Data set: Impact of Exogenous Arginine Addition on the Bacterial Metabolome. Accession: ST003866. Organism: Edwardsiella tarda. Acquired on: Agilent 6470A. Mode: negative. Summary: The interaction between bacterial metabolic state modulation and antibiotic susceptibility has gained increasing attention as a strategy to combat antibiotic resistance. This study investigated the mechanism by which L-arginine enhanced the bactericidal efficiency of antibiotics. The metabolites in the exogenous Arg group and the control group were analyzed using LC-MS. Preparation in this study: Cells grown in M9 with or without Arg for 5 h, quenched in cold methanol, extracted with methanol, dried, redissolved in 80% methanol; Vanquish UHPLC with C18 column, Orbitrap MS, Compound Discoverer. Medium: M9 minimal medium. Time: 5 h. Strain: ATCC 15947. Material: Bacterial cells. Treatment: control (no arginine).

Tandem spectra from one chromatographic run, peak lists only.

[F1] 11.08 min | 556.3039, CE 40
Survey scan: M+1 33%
53.9980	7
78.9578	30
112.9840	9
148.9556	15
152.9945	29
221.1253	7
253.2166	24
267.2319	100
293.1404	7
315.0862	6
421.2371	14
489.2219	8
556.3043	50

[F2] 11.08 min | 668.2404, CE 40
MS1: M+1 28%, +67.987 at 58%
78.9577	13
82.0623	7
112.9840	8
115.9193	9
187.9685	7
196.0376	7
220.1301	45
267.2325	100
464.2776	55
532.2656	17
539.7104	8
595.8085	8

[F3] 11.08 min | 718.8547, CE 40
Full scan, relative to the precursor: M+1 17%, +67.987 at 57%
78.9578	9
146.9603	38
152.9954	8
174.9555	100
242.9431	28
310.9296	32
378.9176	22

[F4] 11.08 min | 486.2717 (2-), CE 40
71.8710	18
78.9579	29
83.6647	19
95.3779	20
125.3247	19
152.9951	60
186.4592	21
212.2912	19
218.2828	26
218.3176	35
218.3601	58
224.8654	33
227.2007	84
255.2320	100
486.2755	33
685.5609	23

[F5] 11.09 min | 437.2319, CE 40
55.0255	2
78.9578	16
110.9839	8
136.9317	2
164.9267	4
167.0105	8
174.9543	2
185.0219	4
267.2327	58
268.2362	47
269.2109	18
269.2395	100
411.8580	2

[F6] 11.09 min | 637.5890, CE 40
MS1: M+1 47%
78.9577	100
131.8218	39
152.9956	61
160.0951	44

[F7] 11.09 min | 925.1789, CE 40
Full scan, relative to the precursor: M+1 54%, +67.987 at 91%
68.9652	6
78.9578	16
112.9843	100
167.0097	12
174.9552	8
180.9718	10
248.9601	24
281.2484	80
316.9474	9
446.9225	9
449.2684	12
452.2794	7
517.2554	22
653.2298	8
695.2553	11

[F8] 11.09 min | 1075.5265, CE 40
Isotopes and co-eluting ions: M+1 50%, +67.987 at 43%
78.9578	60
96.9681	5
112.9843	9
115.9192	6
118.1306	4
152.9948	100
196.0386	4
218.7543	22
227.2015	32
267.2325	37
435.9421	5
520.2706	5
1007.5314	38
1008.5377	5

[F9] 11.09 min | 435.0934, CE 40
78.9577	7
110.9839	5
167.0103	5
185.0210	2
267.2330	100
268.2363	2

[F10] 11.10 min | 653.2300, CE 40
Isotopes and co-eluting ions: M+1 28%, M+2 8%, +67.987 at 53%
78.9578	10
110.9841	7
112.9843	18
167.0105	14
185.0220	2
281.2483	100
349.2376	2
449.2669	48
450.2750	2
471.2483	2
517.2540	24

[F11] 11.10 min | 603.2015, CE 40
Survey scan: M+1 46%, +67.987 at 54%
58.0875	5
78.9579	15
100.9323	32
100.9568	6
115.9194	100
116.9268	7
129.8450	5
130.9431	78
146.8613	5
152.9945	9
160.1086	5
217.7832	25
217.8164	6
250.9426	12
267.2337	14
269.7407	6
506.4084	6

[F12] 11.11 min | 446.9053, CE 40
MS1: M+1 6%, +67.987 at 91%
57.9563	3
94.8669	3
118.9649	3
146.9600	44
165.0899	3
174.9551	100
220.9157	8
220.9435	10
242.9427	47
242.9676	5
363.7481	3

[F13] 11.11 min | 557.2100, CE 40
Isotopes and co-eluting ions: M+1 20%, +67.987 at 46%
55.9034	10
78.9577	25
120.9609	9
148.9563	41
152.9945	25
167.1286	7
216.9429	14
243.0325	10
250.8524	8
253.2172	100
267.2328	28
268.2354	28
284.9304	22
313.7077	11
330.8509	8
352.9160	14
421.2377	63
489.2266	26

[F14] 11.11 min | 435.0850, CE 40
78.9578	6
110.9839	5
167.0104	5
185.0215	2
267.2330	100
268.2362	2

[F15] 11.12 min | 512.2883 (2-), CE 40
78.9576	18
93.2138	3
102.9554	8
104.9528	14
112.9845	9
132.7827	3
152.9947	36
221.5446	14
230.2048	3
238.9311	4
240.9301	4
253.2167	20
267.2328	100
268.2359	9
274.8405	3
308.9139	4
387.1741	5
512.2892	26
556.2663	3
575.3044	3
603.3447	6
757.3443	11

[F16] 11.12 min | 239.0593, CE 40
74.9896	6
91.0209	8
102.9556	87
112.9844	6
149.0090	3
190.9917	3
206.9959	2
218.9918	15
223.0023	3
223.0278	100
224.0277	4

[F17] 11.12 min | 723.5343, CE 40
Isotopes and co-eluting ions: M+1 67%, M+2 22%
68.0913	7
100.9326	26
110.9747	8
112.9845	23
115.9194	100
130.9431	44
153.9417	7
171.1558	8
282.2518	9
283.2555	10
412.2711	8
519.2582	10
558.7791	8

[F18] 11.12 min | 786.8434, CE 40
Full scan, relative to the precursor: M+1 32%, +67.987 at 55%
90.9330	7
146.9601	32
174.9553	97
217.7803	100
219.9953	9
242.9436	23
269.8647	8
310.9298	17
378.9202	31
379.2894	8
423.9814	9
434.9514	10

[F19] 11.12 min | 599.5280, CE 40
78.9580	23
102.9478	19
112.9844	20
146.9378	28
152.9951	21
227.2013	73
267.2323	100
290.1969	13
395.2220	27
455.5334	15
463.2064	21
464.2750	67
530.3587	13

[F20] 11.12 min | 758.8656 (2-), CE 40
112.9841	100
113.6389	7
122.4792	7
129.2070	7
151.9019	9
152.9950	32
180.9721	22
224.8509	8
224.8726	8
248.9600	35
267.2331	29
268.2357	11
303.4530	7
316.9498	19
384.9332	11
387.1470	8
452.9258	11
472.9254	9
509.7979	8
930.6327	9
1494.6738	9

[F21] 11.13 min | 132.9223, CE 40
100.9323	5
115.9195	100
116.9194	8
117.9174	5
132.9223	11

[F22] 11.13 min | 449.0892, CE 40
78.9578	11
110.9840	8
152.9946	4
167.0104	9
185.0211	3
281.2484	100

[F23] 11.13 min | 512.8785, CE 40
75.0219	2
78.9577	20
96.9681	4
104.9523	15
112.9846	4
115.9200	3
130.9432	4
152.9948	38
220.0059	14
240.9296	7
253.2168	20
267.2326	100
267.2655	5
268.2369	15
308.9095	4

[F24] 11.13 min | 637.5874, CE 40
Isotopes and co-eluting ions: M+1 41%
55.0983	44
60.1092	53
63.3656	42
78.9577	100
91.5073	52
106.3552	44
193.3428	51
226.1992	54
297.3100	53
303.4308	56
303.4644	84

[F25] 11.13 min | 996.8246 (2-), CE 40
152.9945	67
167.6954	6
174.9551	5
180.9719	40
209.1301	7
224.8647	8
227.2012	76
228.2043	7
228.7176	7
248.9602	100
255.2318	11
267.2325	62
295.2633	15
296.2672	14
316.9473	48
384.9318	35
452.9215	72
520.9109	63
523.3066	10
524.3087	8
525.9695	6
532.2693	50
572.3004	43
588.8973	47
656.8853	20
687.5296	7
1075.8203	7

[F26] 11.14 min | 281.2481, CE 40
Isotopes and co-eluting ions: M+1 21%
240.9886	1
281.2483	100

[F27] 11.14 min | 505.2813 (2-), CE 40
78.9578	23
84.4966	3
96.6946	3
112.3349	4
112.9840	5
113.6898	3
136.9308	4
137.0166	4
146.9592	4
149.2534	4
152.9946	40
156.6296	3
164.9265	12
167.0106	4
174.9551	8
217.9344	45
253.2169	64
253.2446	6
254.2202	5
267.2328	100
268.2360	24
269.2386	36
327.2325	4
340.9838	4
427.5077	4
437.2568	34
505.2876	17
589.3349	5
603.3396	4
743.3333	8
796.5533	4
809.7682	4

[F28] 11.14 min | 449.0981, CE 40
78.9578	11
110.9839	8
152.9945	3
167.0105	10
185.0211	3
281.2484	100
282.2511	2

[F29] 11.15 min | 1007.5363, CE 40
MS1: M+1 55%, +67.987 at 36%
78.9577	58
96.9685	6
112.9844	3
152.9947	100
196.0376	4
217.8649	19
227.2008	39
236.0334	2
267.2327	41
520.2686	5
560.2969	4
1007.5361	48

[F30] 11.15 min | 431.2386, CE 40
52.0704	10
112.9843	68
114.9873	15
130.9827	43
158.9779	92
226.9653	47
295.2642	93
363.2510	100

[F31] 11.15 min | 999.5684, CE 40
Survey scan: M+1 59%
78.9578	81
96.9683	7
112.9840	9
120.1362	3
152.9947	100
171.0055	3
227.2011	34
248.9591	3
261.0356	3
267.2327	38
268.2359	3
286.7701	3
295.2647	7
365.2414	3
473.7815	3
694.4137	4
967.5436	54
968.5508	8
999.5728	4

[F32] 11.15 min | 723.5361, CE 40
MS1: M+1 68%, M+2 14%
78.9578	7
100.9320	29
112.9841	20
115.9193	100
130.9427	51
169.8807	5
209.0097	6
259.2419	7
282.2507	8
369.3285	7
584.2590	7
602.9597	7

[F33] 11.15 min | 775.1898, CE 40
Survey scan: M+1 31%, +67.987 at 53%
78.9578	12
92.1238	9
112.9842	53
117.8958	7
156.0803	8
167.0104	10
218.9396	14
218.9651	63
236.1582	11
267.2329	100
274.8791	10
435.2513	31
503.2404	49

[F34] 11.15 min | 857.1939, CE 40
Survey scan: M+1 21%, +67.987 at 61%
78.9576	17
112.9844	100
130.9428	21
167.0104	21
174.9555	15
180.9724	19
218.9717	97
248.9612	22
281.2478	99
314.8650	12
321.8946	12
441.1469	13
449.2698	18
517.2595	35
535.4438	12
636.5136	15

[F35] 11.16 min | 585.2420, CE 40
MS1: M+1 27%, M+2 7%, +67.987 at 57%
78.9578	12
110.9841	7
112.9847	6
115.9198	2
130.9434	3
152.9948	3
167.0106	12
174.9553	2
185.0206	2
281.2484	100
282.2528	4
449.2672	61
450.2720	3
517.2526	22

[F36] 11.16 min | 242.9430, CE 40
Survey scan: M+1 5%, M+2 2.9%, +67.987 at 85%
118.9648	19
146.9601	81
160.9760	3
174.9552	100
217.8327	6
217.8592	10

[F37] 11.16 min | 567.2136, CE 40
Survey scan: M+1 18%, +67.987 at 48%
112.9627	6
112.9843	100
114.9876	11
130.9824	15
158.9775	50
180.9721	12
218.2611	28
226.9659	33
248.9583	8
294.9531	18
295.2636	47
363.2511	68

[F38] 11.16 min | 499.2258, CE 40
70.0765	5
78.9576	37
89.0050	6
112.9843	65
114.9877	9
120.1129	5
130.9827	16
152.9947	76
158.9776	43
226.9655	24
227.2011	100
228.2049	8
267.2327	95
268.2362	7
295.1828	6
295.2639	63
363.2516	58

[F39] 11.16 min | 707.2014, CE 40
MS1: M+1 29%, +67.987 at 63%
78.9578	9
110.9840	7
112.9843	41
167.0108	11
183.9776	6
267.2327	100
435.2484	28
503.2364	38

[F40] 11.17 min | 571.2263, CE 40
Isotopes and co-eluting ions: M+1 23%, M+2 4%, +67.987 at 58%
78.9576	8
110.9837	5
112.9844	5
167.0106	7
185.0213	3
218.2686	13
267.2327	100
268.2354	4
435.2511	44
436.2544	3
503.2372	24
